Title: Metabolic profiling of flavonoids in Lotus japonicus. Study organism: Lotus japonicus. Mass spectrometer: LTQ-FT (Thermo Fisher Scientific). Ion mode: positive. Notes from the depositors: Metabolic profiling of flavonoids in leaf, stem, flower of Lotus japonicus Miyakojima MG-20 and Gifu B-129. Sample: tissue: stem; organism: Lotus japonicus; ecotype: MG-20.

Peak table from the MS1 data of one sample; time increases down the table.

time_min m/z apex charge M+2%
38.71 850.2775 2.9e4 - -
38.77 667.2979 6.9e5 1 6
38.81 689.2798 2.2e5 1 7
38.81 333.6493 5.2e4 - -
38.81 235.1805 3.9e4 - -
38.85 589.1920 3.0e5 1 5
38.85 624.2291 2.9e5 1 7
38.85 559.1814 4.2e4 - -
38.85 580.0976 3.8e4 - -
38.90 629.1846 1.8e5 1 7
38.90 376.0383 1.6e5 - -
38.90 681.2771 4.5e4 1 -
38.94 519.2077 1.1e5 1 -
38.94 536.2342 9.2e4 1 -
38.94 541.1896 7.1e4 1 -
39.10 473.2020 1.4e5 1 -
39.14 490.2286 2.6e5 1 -
39.14 495.1840 1.4e5 1 -
39.14 1214.3755 9.2e4 1 21
39.14 291.0977 4.3e4 - -
39.14 490.2211 3.6e4 - -
39.18 697.3083 3.2e4 - -
39.18 721.2344 2.9e4 - -
39.23 667.2979 4.6e5 1 7
39.23 989.4959 2.1e5 1 18
39.27 689.2799 1.7e5 1 6
39.27 879.1296 5.7e4 1 -
39.27 580.0979 5.2e4 2 -
39.27 1011.4780 4.6e4 1 19
39.27 333.6495 3.5e4 2 -
39.27 816.2930 3.1e4 1 -
39.31 266.2326 4.4e4 1 -
39.31 599.0713 3.0e4 1 -
39.31 304.6409 3.0e4 2 -
39.36 846.2671 6.3e4 1 -
39.36 729.2760 4.8e4 1 -
39.36 235.1805 3.6e4 - -
39.36 851.2224 3.2e4 1 -
39.41 1253.6172 6.7e5 1 26
39.41 959.5217 1.7e5 1 18
39.41 1275.6000 1.1e5 1 31
39.41 626.8097 6.2e4 2 -
39.41 249.2061 6.0e4 - -
39.41 1091.5640 6.0e4 1 -
39.41 1107.5597 4.6e4 1 25
39.41 813.4636 3.5e4 - -
39.58 746.3086 1.1e5 1 -
39.58 711.2713 8.9e4 1 -
39.58 751.2638 6.3e4 1 -
39.58 266.2324 4.6e4 1 -
39.64 1239.6027 1.3e5 1 23
39.64 945.5066 3.7e4 1 -
39.64 693.2397 3.5e4 - -
39.68 449.1083 5.5e4 1 -
39.74 235.1806 3.6e4 - -
39.74 848.2985 3.5e4 1 -
39.81 271.1880 7.2e4 1 -
39.94 1253.6186 5.5e4 - -
40.06 388.1605 1.9e5 1 -
40.06 393.1160 8.4e4 - -
40.06 388.1556 3.4e4 - -
40.19 249.2061 5.7e4 - -
40.19 1139.6529 4.5e4 - -
40.25 235.1805 3.7e4 - -
40.32 1100.3359 2.4e5 1 18
40.32 1122.3182 9.4e4 1 20
40.32 633.1795 6.2e4 1 -
40.32 1100.2962 3.1e4 1 -
40.39 628.2241 1.4e5 1 -
40.39 376.0383 1.3e5 - -
40.39 668.2303 8.7e4 1 -
40.39 611.1975 4.8e4 - -
40.44 249.2060 6.2e4 1 -
40.49 449.1081 1.7e5 1 -
40.49 471.0902 3.2e4 1 -
40.59 720.2906 3.2e4 - -
40.71 665.2825 2.1e5 1 8
40.71 844.2665 4.5e4 1 -
40.71 669.8105 2.9e4 2 -
40.80 1339.6187 3.2e5 1 33
40.80 959.5219 1.7e5 1 18
40.80 1361.6007 6.5e4 1 -
40.80 526.2187 5.2e4 1 -
40.90 1267.6340 6.1e4 1 29
40.90 697.3088 5.8e4 - -
40.90 266.2326 4.7e4 1 -
40.90 235.1805 3.8e4 1 -
40.96 1325.6041 8.2e4 1 30
40.96 945.5072 4.3e4 1 -
40.96 1140.6563 3.5e4 - -
41.03 612.2042 4.0e4 - -
41.28 697.3089 8.1e4 1 -
41.34 536.2343 2.9e4 - -
41.53 376.0383 1.3e5 - -
41.53 667.2984 6.6e4 1 -
41.60 271.1880 7.4e4 - -
41.60 266.2326 4.2e4 - -
41.60 971.3195 3.0e4 - -
41.66 249.2060 5.0e4 - -
41.72 700.2822 5.4e4 1 -
41.91 1007.3562 4.9e4 1 -
41.91 989.3452 3.3e4 1 -
41.98 1353.6343 1.0e5 1 23
41.98 943.5272 4.5e4 1 -
41.98 459.2228 2.9e4 - -
42.04 634.1860 1.0e5 1 -
42.04 235.1805 4.3e4 - -
42.04 594.1938 3.0e4 - -
42.10 612.2042 2.7e5 1 -
42.10 629.2307 7.6e4 1 -
42.10 249.2060 6.1e4 1 -
42.15 266.2326 5.0e4 - -
42.15 641.2083 4.6e4 1 -
42.19 1042.3933 4.1e4 - -
42.19 1047.3486 3.5e4 1 -
42.36 688.2433 3.1e4 - -
42.43 271.1880 7.2e4 - -
42.55 667.2981 7.7e4 1 -
42.63 1267.5968 4.8e5 1 28
42.63 973.5012 2.3e5 1 15
42.63 1289.5788 9.4e4 1 27
42.63 1135.5544 6.8e4 1 -
42.63 633.7995 4.5e4 2 -
42.63 827.4430 3.8e4 1 -
42.63 1105.5438 2.9e4 1 -
42.70 1253.6170 2.1e5 1 31
42.70 1275.6003 4.1e4 1 20
42.70 959.5221 3.9e4 1 -
42.70 1121.5745 3.7e4 1 -
42.70 1267.5429 3.5e4 1 42
42.76 859.3391 1.0e5 1 -
42.76 894.3766 5.3e4 1 -
42.76 266.2326 4.8e4 1 -
42.76 670.2349 4.1e4 - -
42.87 1237.6220 5.4e5 1 25
42.87 943.5267 1.0e5 1 -
42.87 1259.6043 6.9e4 1 -
42.87 1075.5695 5.6e4 1 -
42.87 618.8122 5.3e4 2 -
42.87 380.0324 5.0e4 - -
42.92 886.3624 1.5e5 1 11
43.15 457.2071 1.5e5 1 -
43.15 479.1891 4.5e4 - -
43.15 474.2338 2.9e4 - -
43.38 1092.0658 5.4e4 - -
43.38 783.4536 5.0e4 1 -
43.38 1102.5550 3.3e4 2 -
43.38 765.4426 2.9e4 1 -
43.42 929.5117 5.8e4 1 -
43.42 941.5114 3.1e4 1 -
43.42 439.3574 3.0e4 - -
43.47 1091.5642 1.8e6 1 22
43.47 714.2246 2.8e5 1 9
43.47 945.5063 2.5e5 1 15
43.47 959.5221 2.1e5 1 17
43.47 697.1983 1.6e5 1 7
43.47 545.7833 1.6e5 2 -
43.47 1113.5462 1.4e5 1 23
43.47 719.1802 1.1e5 1 -
43.47 813.4639 8.4e4 1 -
43.47 545.7751 8.3e4 2 -
43.47 1223.6066 4.6e4 1 29
43.47 363.8565 3.4e4 3 -
43.47 363.8530 3.0e4 3 -
43.51 249.2061 6.3e4 1 -
43.51 235.1805 3.8e4 - -
43.51 363.8601 3.3e4 3 -
43.55 459.2228 9.2e4 1 -
43.63 482.2599 5.0e4 1 -
43.63 266.2326 4.2e4 - -
43.68 487.2153 4.9e4 - -
43.68 1121.5750 3.8e4 1 -
43.73 1135.5540 1.4e5 1 24
43.73 973.5013 4.3e4 1 -
43.78 376.0383 1.5e5 - -
43.82 1077.5489 2.7e5 1 20
43.82 1099.5312 3.4e4 - -
43.96 1223.5714 1.1e5 1 26
44.12 665.2826 4.6e4 1 -
44.12 266.2326 4.4e4 - -
44.19 1323.6231 4.7e5 1 28
44.19 943.5267 1.6e5 1 17
44.19 1345.6054 6.8e4 1 29
44.19 661.8128 4.6e4 2 -
44.27 1075.3452 8.5e4 1 19
44.27 1177.5650 4.5e4 1 -
44.27 235.1805 4.4e4 - -
44.27 897.2822 3.0e4 1 -
44.33 1128.3926 7.7e4 1 23
44.33 1133.3481 5.5e4 1 25
44.37 1121.5746 3.0e4 1 -
44.42 433.1132 4.0e5 1 -
44.42 271.1880 8.1e4 - -
44.42 560.2342 7.6e4 1 -
44.42 433.1071 5.8e4 1 -
44.46 1309.6080 3.3e4 1 -
44.46 565.1894 3.2e4 - -
44.46 1093.3557 3.2e4 1 -
44.50 631.7809 3.6e4 2 -
44.54 266.2326 4.8e4 - -
44.54 235.1805 3.7e4 - -
44.58 631.2962 8.8e5 2 -
44.58 315.6486 6.9e4 - -
44.58 249.2060 6.8e4 - -
44.58 650.2701 6.7e4 - -
44.58 315.6459 3.7e4 2 -
44.58 420.5359 3.7e4 3 -
44.58 315.8995 3.5e4 - -
44.58 315.9008 3.3e4 - -
44.58 854.3763 3.1e4 - -
44.62 1261.5857 2.2e6 1 26
44.62 1101.6969 3.4e5 1 26
44.62 1115.5283 2.5e5 1 25
44.62 630.7942 2.2e5 - -
44.62 1099.5332 2.0e5 1 19
44.62 630.7835 1.0e5 2 -
44.62 1272.5772 8.9e4 2 -
44.62 558.2671 5.6e4 2 -
44.62 1407.6443 5.4e4 1 43
44.62 315.6500 5.2e4 2 -
44.62 420.5268 4.8e4 3 -
44.62 420.5310 4.5e4 3 -
44.62 642.2871 4.5e4 2 -
44.62 1284.0703 4.3e4 1 -
44.62 1280.5605 3.3e4 2 -
44.62 420.8613 3.2e4 3 -
44.62 615.3898 2.9e4 1 -
44.66 953.4748 5.9e5 1 16
44.66 1283.5686 2.1e5 1 30
44.66 777.4428 1.7e5 1 15
44.66 1262.0874 1.6e5 1 7
44.66 791.4221 1.1e5 1 -
44.66 953.4442 7.5e4 1 15
44.66 476.7380 5.3e4 2 -
44.66 597.3791 4.1e4 1 -
44.66 1289.0465 3.8e4 - -
44.66 759.4323 3.8e4 - -
44.66 773.4114 3.8e4 1 -
44.66 935.4645 3.6e4 1 -
44.66 550.7711 2.9e4 - -
44.70 1248.5738 1.1e5 1 -
44.70 650.7717 5.9e4 2 -
44.75 624.2890 8.2e4 2 -
44.83 945.3397 1.2e5 1 17
44.83 980.3766 6.2e4 1 -
44.88 985.3325 3.1e4 - -
45.00 727.2085 9.4e4 1 -
45.00 249.2061 6.2e4 - -
45.05 1247.5703 1.5e5 - -
45.15 945.5060 3.7e5 1 17
45.15 813.4639 5.0e4 1 -
45.15 472.7536 3.3e4 2 -
45.21 967.4879 5.1e4 1 22
45.26 1115.5283 4.2e4 1 -
45.32 249.2060 6.3e4 - -
45.43 663.2669 4.8e4 1 -
45.49 1221.5558 7.9e4 1 25
45.49 266.2326 4.6e4 - -
45.55 1105.5452 2.9e4 - -
45.61 1273.5853 3.1e4 1 26
45.74 1251.6032 1.5e5 1 25
45.74 719.2921 6.4e4 1 -
45.74 754.3295 4.6e4 1 -
45.74 496.2395 3.7e4 - -
45.80 1245.5922 4.3e4 1 22
45.93 647.2720 1.1e5 1 -
45.93 266.2326 4.7e4 - -
46.13 376.0383 1.6e5 - -
46.13 953.4747 1.1e5 1 16
46.13 249.2060 6.5e4 1 -
46.13 266.2326 5.1e4 1 -
46.13 235.1805 3.9e4 - -
46.13 1347.5864 3.5e4 1 -
46.13 777.4429 3.1e4 1 -
46.19 1261.5861 5.5e5 1 26
46.19 631.2962 2.1e5 2 -
46.19 1283.5686 7.6e4 1 27
46.19 630.7942 5.7e4 - -
46.19 1099.5324 3.7e4 1 -
46.19 650.2701 3.1e4 2 -
46.19 452.1918 2.9e4 - -
46.19 1115.5279 2.9e4 1 -
46.30 271.1880 7.8e4 1 -
46.47 1247.5719 3.5e4 1 30
46.47 1207.5761 3.4e4 1 -
46.53 1337.6405 3.5e4 1 -
46.66 651.3034 9.3e4 1 -
46.66 266.2326 4.9e4 1 -
46.91 249.2061 6.1e4 1 -
46.97 811.9203 3.1e4 - -
47.22 989.3455 6.4e4 1 23
47.47 249.2060 5.5e4 - -
47.73 235.1805 4.1e4 1 -
47.79 271.1880 8.5e4 - -
47.91 266.2326 4.3e4 1 -
48.04 561.8320 6.3e4 1 -
48.04 1101.6560 4.3e4 - -
48.17 235.1805 4.4e4 - -
48.23 805.2926 1.0e5 1 11
48.23 840.3298 8.9e4 1 9
48.23 517.1346 7.5e4 1 -
48.23 249.2059 5.8e4 - -
48.23 845.2851 4.1e4 1 -
48.36 819.2946 3.5e4 - -
48.42 959.5229 3.5e4 1 -
48.48 271.1880 7.8e4 - -
48.54 249.2060 5.7e4 1 -
48.86 376.0383 1.5e5 - -
48.98 271.1880 7.7e4 - -
49.23 1123.6369 2.1e5 1 23
49.23 561.8401 1.4e5 2 -
49.23 249.2061 6.6e4 - -
49.23 266.2326 4.9e4 - -
49.23 562.3340 4.2e4 - -
49.23 550.8493 3.4e4 - -
49.30 1123.6788 1.4e6 1 25
49.30 1110.3822 3.0e4 1 -
49.36 538.1923 1.5e5 1 -
49.36 995.4829 1.5e5 1 16
49.36 1075.3453 7.8e4 1 25
49.36 503.1551 3.3e4 - -
49.41 973.5008 1.1e6 1 18
49.41 521.1658 1.1e5 1 -
49.41 486.7512 9.9e4 2 -
49.41 543.1478 5.6e4 1 -
49.41 827.4430 5.6e4 1 -
49.41 486.7448 4.6e4 2 -
49.41 485.1447 3.1e4 - -
49.45 235.1805 4.7e4 - -
49.45 633.2923 3.2e4 1 -
49.55 810.4155 2.3e5 - -
49.55 376.0383 1.6e5 - -
49.55 959.4853 4.2e4 1 -
49.61 271.1880 7.4e4 1 -
49.67 551.3521 4.6e4 2 -
49.77 810.9172 2.0e5 - -
49.84 380.0325 5.1e4 - -
49.90 811.4189 9.5e4 - -
49.90 235.1805 4.2e4 1 -
51.28 378.0352 3.1e4 - -
51.32 304.6408 3.7e4 2 -
51.32 308.0007 3.3e4 1 102
51.32 405.4588 3.1e4 - -
51.32 376.0381 3.1e4 - -
53.57 309.9976 2.9e4 - -
53.62 308.0006 2.9e4 - -
54.82 405.2079 4.9e4 - -
54.82 308.0007 4.3e4 - -
54.82 304.6408 4.0e4 2 -
54.82 309.9977 3.7e4 - -
54.82 405.4588 3.4e4 - -
54.82 376.0383 3.0e4 - -
54.86 612.8190 3.1e4 - -
55.23 309.9977 3.4e4 - -
55.23 235.1803 3.1e4 - -
55.23 1362.2610 3.0e4 - -
55.55 308.0006 3.7e4 - -
55.55 378.0351 3.6e4 - -
